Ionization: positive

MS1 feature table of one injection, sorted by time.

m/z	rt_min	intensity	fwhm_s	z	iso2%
170.085	1.59	1.1e1	5	-	-
277.036	1.61	3.3e1	4	-	-
381.085	1.62	3.7e1	4	-	-
148.063	1.62	1.7e1	7	-	-
275.991	1.62	1.1e1	4	-	-
158.960	1.64	2.0e1	4	-	-
143.959	1.65	1.5e1	4	-	-
152.065	1.65	1.1e1	4	-	-
182.086	1.67	5.8e1	6	-	-
330.069	1.68	2.0e1	3	-	-
155.014	1.68	1.7e1	4	-	-
322.095	1.69	3.1e1	5	-	-
113.967	1.69	3.0e1	13	-	-
185.944	1.69	1.1e1	4	-	-
158.967	1.73	2.5e1	12	-	-
139.005	1.73	1.3e1	4	-	-
185.951	1.74	1.1e1	3	-	-
166.063	1.75	4.2e1	12	-	-
381.084	1.76	1.9e1	4	-	-
124.052	1.77	1.8e1	6	-	-
130.978	1.77	1.2e1	5	-	-
114.971	1.78	1.2e1	3	-	-
121.070	1.78	1.8e1	12	-	-
129.025	1.78	1.1e1	6	-	-
190.068	1.79	1.5e1	4	-	-
364.069	1.79	1.4e1	3	-	-
645.176	1.80	4.0e1	2	-	-
148.063	1.81	1.7e1	5	-	-
292.029	1.81	1.3e1	5	-	-
635.208	1.82	2.7e1	5	-	-
153.083	1.82	1.4e1	4	-	-
816.276	1.83	3.7e1	3	-	-
102.092	1.83	1.6e1	14	-	-
830.314	1.85	1.2e1	5	-	-
205.123	1.86	1.6e1	3	-	-
141.965	1.87	4.1e1	3	-	-
119.053	1.87	3.9e1	5	-	-
213.984	1.87	3.4e1	3	-	-
485.116	1.87	1.7e1	5	-	-
666.077	1.88	4.1e1	4	-	-
